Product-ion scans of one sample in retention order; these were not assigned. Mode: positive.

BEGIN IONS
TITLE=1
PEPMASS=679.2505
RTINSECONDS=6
337.1060 505
338.1072 78
365.1368 999
366.1403 203
END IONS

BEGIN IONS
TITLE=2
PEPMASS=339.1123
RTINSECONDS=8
105.0320 425
149.0562 45
163.0763 214
215.0216 46
337.1063 999
END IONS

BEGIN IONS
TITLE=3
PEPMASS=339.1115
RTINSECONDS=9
105.0326 400
149.0585 66
163.0754 271
215.0250 49
337.1069 999
END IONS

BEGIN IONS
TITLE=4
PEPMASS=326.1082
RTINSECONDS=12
105.0335 816
106.0349 69
149.0603 999
150.0632 134
163.0237 45
179.0018 52
199.0470 139
200.0506 49
215.0236 84
225.0608 99
END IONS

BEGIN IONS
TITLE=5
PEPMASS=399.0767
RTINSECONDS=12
105.0332 200
126.0544 263
138.0547 999
144.0651 384
149.0597 868
164.1066 155
168.0652 238
179.0038 323
181.1328 223
186.0765 119
194.1178 152
197.0132 403
200.1302 112
212.1285 228
215.0226 880
216.1223 188
230.1418 105
267.0520 149
285.0630 234
371.0892 88
374.1848 94
399.0759 261
END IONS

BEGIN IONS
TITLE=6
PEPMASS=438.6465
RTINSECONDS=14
126.0540 222
138.0547 999
139.0573 104
143.0185 100
144.0657 213
161.0302 176
168.0663 275
173.0301 115
185.0308 118
186.0775 286
187.0464 156
197.0289 78
203.0415 124
204.0872 331
215.0422 83
244.0670 79
245.0515 569
246.0547 169
263.0624 615
264.0675 126
305.0744 179
383.1039 92
END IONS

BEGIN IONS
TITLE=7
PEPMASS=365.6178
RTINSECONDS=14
96.0441 98
98.0596 87
126.0551 212
138.0547 999
139.0584 95
143.0207 162
144.0652 272
161.0304 194
168.0650 128
173.0302 131
185.0334 168
186.0727 120
187.0443 142
197.0246 106
203.0489 167
204.0842 227
215.0413 101
230.1399 93
245.0522 397
262.0843 91
263.0625 292
264.0622 87
END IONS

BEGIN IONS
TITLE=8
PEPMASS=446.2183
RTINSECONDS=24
86.0951 646
87.0985 44
132.1019 999
133.1054 94
138.0545 49
149.0598 149
233.0807 63
279.0389 97
337.1042 40
END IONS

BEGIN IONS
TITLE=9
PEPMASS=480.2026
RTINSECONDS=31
120.0803 999
121.0834 85
149.0599 101
166.0868 847
167.0902 101
END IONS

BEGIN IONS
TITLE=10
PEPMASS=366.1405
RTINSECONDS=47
110.0709 87
118.0649 104
130.0659 259
132.0794 121
144.0812 252
146.0602 667
147.0640 91
156.0827 223
157.0822 180
167.0724 94
170.0602 98
172.0625 135
183.0904 83
188.0715 999
189.0746 100
218.0648 111
221.1060 119
229.0988 288
233.0804 464
234.0826 87
332.1141 149
366.1405 121
END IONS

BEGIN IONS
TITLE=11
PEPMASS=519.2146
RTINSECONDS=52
146.0608 131
159.0939 40
188.0715 999
189.0749 140
205.0987 227
206.1002 40
337.1048 51
END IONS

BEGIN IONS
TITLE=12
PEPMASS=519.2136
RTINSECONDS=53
146.0606 136
188.0714 999
189.0748 140
205.0979 263
END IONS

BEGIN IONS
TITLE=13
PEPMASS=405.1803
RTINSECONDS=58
181.0539 64
188.0709 240
199.0650 444
205.0981 69
217.0757 999
218.0819 57
227.0606 97
235.0863 387
245.0705 800
246.0715 78
263.0822 423
341.1608 68
END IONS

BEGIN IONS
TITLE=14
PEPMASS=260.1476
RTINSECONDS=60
107.0863 49
118.0464 303
121.0622 60
125.0958 152
127.0517 143
135.0569 40
143.1060 54
144.0634 152
162.0822 150
171.0862 999
173.0475 62
180.0913 706
181.0531 51
199.0643 208
215.0295 44
217.0762 531
218.0806 42
235.0858 98
END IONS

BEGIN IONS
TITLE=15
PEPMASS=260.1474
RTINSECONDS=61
95.0491 63
105.0317 57
115.0070 44
118.0452 213
121.0656 60
123.0438 48
125.0964 146
126.0499 49
127.0498 139
141.0232 50
143.1093 89
144.0624 80
147.0389 50
151.0706 55
162.0834 130
171.0877 999
173.0471 73
180.0922 519
199.0665 219
215.0247 95
217.0759 426
235.0845 120
END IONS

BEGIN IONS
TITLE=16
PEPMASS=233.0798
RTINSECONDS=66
91.0551 164
96.0464 46
103.0540 230
105.0347 103
105.0697 66
107.0478 79
118.0646 278
119.0727 999
120.0800 212
121.0650 81
131.0521 41
131.0850 45
132.0797 121
156.0798 53
160.0765 60
172.1140 184
178.0869 59
190.1238 545
197.0158 45
215.0236 123
END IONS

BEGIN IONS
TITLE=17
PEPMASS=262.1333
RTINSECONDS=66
97.0725 288
103.0521 230
105.0337 353
121.0653 861
124.1098 170
147.0356 183
215.0248 210
217.0777 292
262.1362 999
END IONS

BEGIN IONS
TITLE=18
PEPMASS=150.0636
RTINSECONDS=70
77.0380 184
95.0484 261
105.0339 999
106.0364 65
132.0805 50
END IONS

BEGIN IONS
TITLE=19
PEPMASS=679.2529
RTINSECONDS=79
337.1064 488
338.1111 93
365.1383 999
366.1408 182
END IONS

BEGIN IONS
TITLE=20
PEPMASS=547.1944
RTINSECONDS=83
233.0796 134
337.1069 999
338.1092 259
END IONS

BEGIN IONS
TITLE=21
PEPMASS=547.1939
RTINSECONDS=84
233.0802 124
337.1070 999
338.1097 201
END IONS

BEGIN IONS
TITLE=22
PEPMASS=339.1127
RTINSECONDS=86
105.0337 330
149.0147 43
163.0756 278
215.0224 61
245.0715 44
337.1069 999
END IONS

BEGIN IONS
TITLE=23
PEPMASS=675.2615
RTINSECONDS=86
149.0607 58
163.0782 101
229.1017 66
337.1071 556
349.1410 117
365.1380 999
366.1385 127
511.1942 50
END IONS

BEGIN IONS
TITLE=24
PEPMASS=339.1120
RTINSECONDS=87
98.9761 47
105.0329 410
163.0767 303
337.1070 999
END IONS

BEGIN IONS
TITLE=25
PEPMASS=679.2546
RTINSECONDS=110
337.1070 544
338.1104 100
365.1382 999
366.1412 207
END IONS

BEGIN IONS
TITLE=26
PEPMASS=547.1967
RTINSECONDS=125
233.0797 113
337.1073 999
338.1103 207
END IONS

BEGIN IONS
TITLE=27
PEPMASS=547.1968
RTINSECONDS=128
233.0808 148
337.1073 999
338.1107 205
END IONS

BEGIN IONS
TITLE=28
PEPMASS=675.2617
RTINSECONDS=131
149.0605 43
163.0760 121
229.0977 136
276.1243 47
332.1168 66
337.1074 571
338.1108 58
349.1407 165
350.1464 42
365.0781 44
365.1387 999
366.1398 114
511.1923 53
END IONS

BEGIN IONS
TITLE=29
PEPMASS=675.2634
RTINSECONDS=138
149.0613 76
163.0770 161
229.0996 94
276.1261 47
332.1169 49
337.1067 430
349.1414 283
350.1434 60
365.1387 999
366.1432 92
511.1943 145
657.2601 40
END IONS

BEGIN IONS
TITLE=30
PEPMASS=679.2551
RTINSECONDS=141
337.1074 468
338.1118 95
365.1392 999
366.1427 233
END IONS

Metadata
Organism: Homo sapiens
Mass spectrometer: maXis
Preparation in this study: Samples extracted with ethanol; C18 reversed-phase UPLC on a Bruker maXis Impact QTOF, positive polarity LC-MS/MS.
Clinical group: healthy late preterm infant
Material: feces
Method: C18 RP-UPLC maXis Impact positive mode
Tags: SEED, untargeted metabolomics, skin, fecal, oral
